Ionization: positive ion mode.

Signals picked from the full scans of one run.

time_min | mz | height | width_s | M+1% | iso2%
16.64 | 543.451 | 1.0e2 | 27 | - | -
16.64 | 530.448 | 9.4e1 | 11 | - | -
16.64 | 505.447 | 8.5e1 | 3 | - | -
16.64 | 439.399 | 7.6e1 | 10 | - | -
16.64 | 486.403 | 7.5e1 | 15 | - | -
16.64 | 541.456 | 7.5e1 | 15 | - | -
16.64 | 663.494 | 5.4e1 | 3 | - | -
16.64 | 409.364 | 4.8e1 | 9 | - | -
16.64 | 291.256 | 4.3e1 | 4 | - | -
16.64 | 680.705 | 3.8e1 | 7 | - | -
16.65 | 421.360 | 6.0e1 | 8 | - | -
16.65 | 457.357 | 5.9e1 | 3 | - | -
16.65 | 788.323 | 5.5e1 | 3 | - | -
16.65 | 371.288 | 5.2e1 | 9 | - | -
16.65 | 718.281 | 5.0e1 | 2 | - | -
16.65 | 795.563 | 3.5e1 | 3 | - | -
16.65 | 802.633 | 3.4e1 | 3 | - | -
16.65 | 431.344 | 3.1e1 | 7 | - | -
16.66 | 450.411 | 1.2e2 | 8 | - | -
16.66 | 510.498 | 1.2e2 | 23 | - | -
16.66 | 586.494 | 1.1e2 | 3 | - | -
16.66 | 452.413 | 9.9e1 | 11 | - | -
16.66 | 558.492 | 9.1e1 | 14 | - | -
16.66 | 501.412 | 8.7e1 | 5 | - | -
16.66 | 537.513 | 8.5e1 | 6 | - | -
16.66 | 744.595 | 8.3e1 | 8 | - | -
16.66 | 146.984 | 7.2e1 | 49 | - | -
16.66 | 526.536 | 6.9e1 | 12 | - | -
16.66 | 483.398 | 6.8e1 | 5 | - | -
16.66 | 655.564 | 6.1e1 | 4 | - | -
16.66 | 370.339 | 3.3e1 | 8 | - | -
16.67 | 602.568 | 9.5e1 | 8 | - | -
16.67 | 616.590 | 7.3e1 | 4 | - | -
16.67 | 595.605 | 5.9e1 | 7 | - | -
16.67 | 426.406 | 5.2e1 | 5 | - | -
16.67 | 678.689 | 5.2e1 | 4 | - | -
16.67 | 589.549 | 4.8e1 | 5 | - | -
16.67 | 460.380 | 4.5e1 | 4 | - | -
16.67 | 667.538 | 4.3e1 | 3 | - | -
16.68 | 463.405 | 9.6e1 | 13 | - | -
